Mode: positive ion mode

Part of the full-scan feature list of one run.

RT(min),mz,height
4.88,339.075,6.9e1
4.88,514.265,5.2e1
4.88,530.267,3.8e1
4.90,322.218,1.8e2
4.91,145.961,4.7e1
4.91,611.180,3.5e1
4.95,397.012,2.5e2
4.95,395.015,3.5e1
4.98,114.039,2.0e2
5.02,287.061,3.3e1
5.03,1060.434,4.3e2
5.03,736.319,2.4e2
5.03,898.375,1.2e2
5.03,544.271,1.2e2
5.03,558.673,1.1e2
5.03,899.394,6.1e1
5.03,113.967,3.7e1
5.03,193.054,3.4e1
5.05,138.982,6.0e1
5.05,140.957,5.1e1
5.07,141.962,4.2e1
5.08,303.056,1.7e2
5.08,449.115,1.1e2
5.10,479.124,4.7e2
5.10,317.071,2.4e2
5.10,154.968,3.3e1
5.17,101.966,4.4e1
5.19,184.991,5.3e1
5.19,140.996,5.3e1
5.20,145.957,6.3e1
5.22,115.967,1.9e2
5.22,207.070,4.2e1
5.24,520.183,3.5e1
5.31,140.957,4.8e1
5.31,133.978,4.1e1
5.36,113.965,3.8e1
5.37,186.963,5.5e1
5.39,141.961,4.6e1
5.41,140.998,4.8e1
5.42,898.381,1.6e2
5.42,736.321,6.6e1
5.42,113.968,4.4e1
5.56,722.307,3.5e3
5.56,530.258,9.2e2
5.56,720.288,3.9e2
5.56,193.052,2.7e2
5.56,389.610,2.3e2
5.56,755.294,8.8e1
5.56,361.650,7.4e1
5.56,738.298,6.6e1
5.56,388.107,5.8e1
5.56,457.209,4.4e1
5.56,749.253,3.6e1
5.58,692.294,2.5e2
5.58,736.285,1.1e2
5.58,463.131,8.1e1
5.58,737.299,5.9e1
5.59,111.021,5.7e1
5.66,140.957,5.0e1
5.68,202.129,3.2e2
5.73,369.124,1.6e2
5.80,140.954,4.7e1
5.82,145.958,5.5e1
5.82,186.969,5.1e1
5.85,113.966,4.0e1
5.87,140.998,4.6e1
5.92,544.272,2.0e3
5.92,764.274,7.7e2
5.92,1472.641,6.4e2
5.92,396.616,6.0e2
5.92,768.314,4.5e2
5.92,739.337,4.2e2
5.92,397.616,3.2e2
5.92,763.272,2.8e2
5.92,368.658,2.6e2
5.92,207.069,2.2e2
5.92,752.319,1.5e2
5.92,770.294,1.1e2
5.92,395.113,1.1e2
5.92,1133.929,9.7e1
5.92,861.200,6.3e1
5.92,792.244,6.3e1
5.92,862.205,5.8e1
5.92,840.246,5.7e1
5.92,718.263,5.1e1
5.92,789.243,4.9e1
5.92,836.240,4.6e1
5.92,774.274,4.5e1
5.92,858.207,4.4e1
5.93,736.322,2.7e4
5.93,734.305,1.3e3
5.93,530.258,6.7e2
5.93,193.052,5.2e2
5.93,750.298,3.1e2
5.93,762.769,1.7e2
5.93,732.290,1.7e2
5.93,395.616,1.5e2
5.93,784.305,1.2e2
5.93,1442.642,1.0e2
5.93,702.276,9.2e1
5.93,748.276,8.3e1
5.93,720.289,6.5e1
5.93,1117.422,5.0e1
5.93,756.297,4.8e1
5.93,839.258,4.6e1
5.93,716.270,4.3e1
5.93,761.768,4.2e1
5.93,730.282,3.7e1
5.93,755.275,3.6e1
5.93,754.292,3.5e1
5.95,706.310,2.3e3
5.95,704.295,1.5e2
5.95,514.264,1.5e2
5.95,749.278,1.5e2
5.95,676.296,1.3e2
5.95,381.612,9.2e1
5.97,177.059,3.3e1
6.19,158.965,9.1e1
6.26,750.337,2.5e2
6.27,544.272,7.9e1
6.29,184.990,6.4e1
6.31,720.322,8.9e1
6.33,145.958,6.0e1
6.34,397.053,5.4e1
6.36,690.314,4.5e2
6.36,514.264,1.2e2
6.36,688.299,5.3e1
6.36,140.955,4.5e1
6.36,177.057,3.9e1
6.36,722.311,3.4e1
6.48,125.968,3.3e1
6.50,111.021,7.0e1
6.50,139.991,3.7e1
6.51,750.328,4.7e1
6.53,140.956,4.9e1
6.60,139.991,3.7e1
6.72,154.973,3.4e1
6.73,141.963,5.0e1
6.75,145.956,5.8e1
6.78,674.315,1.5e2
6.82,101.011,3.9e1
6.85,113.966,4.9e1
6.92,139.994,4.0e1
6.97,137.968,5.8e1
7.01,141.960,4.3e1
7.06,140.957,5.4e1
7.11,143.963,1.3e2
7.12,201.052,1.4e2
7.14,158.965,8.7e1
7.14,186.969,5.6e1
7.14,140.959,5.2e1
7.16,140.997,5.6e1
7.18,133.978,4.8e1
7.26,141.964,4.9e1
7.28,117.963,9.4e1
7.28,145.959,6.3e1
7.31,139.990,4.6e1
7.35,140.954,5.1e1
7.36,101.510,5.4e1
7.40,186.964,6.1e1
7.43,111.020,1.3e2
7.43,100.014,7.7e1
7.43,112.018,5.5e1
7.45,145.955,5.0e1
7.50,140.993,5.1e1
7.52,186.959,3.8e1
7.55,145.959,5.7e1
7.60,100.510,2.5e2
7.69,141.963,5.3e1
7.72,140.957,4.7e1
7.74,138.982,6.8e1
7.89,154.967,3.3e1
7.96,184.989,6.1e1
7.96,145.957,6.0e1
8.04,111.020,1.3e2
8.04,112.018,5.2e1
8.08,139.991,4.1e1
8.13,125.968,3.4e1
8.23,140.955,5.2e1
8.38,181.125,4.2e1
8.43,234.102,1.4e2
8.49,133.978,4.7e1
8.69,154.970,3.3e1
8.71,111.021,8.7e1
8.74,141.962,4.8e1
8.79,140.997,5.5e1
8.88,137.969,3.5e1
8.91,113.966,5.8e1
8.94,140.959,4.5e1
8.98,404.214,1.4e2
8.98,466.230,1.2e2
8.98,790.397,4.0e1
9.00,475.256,4.9e1
9.00,432.248,4.9e1
9.01,489.262,3.8e1
9.08,281.109,4.4e1
9.10,111.021,1.3e2
9.10,105.072,1.0e2
9.10,140.997,4.0e1
9.11,387.184,9.6e2
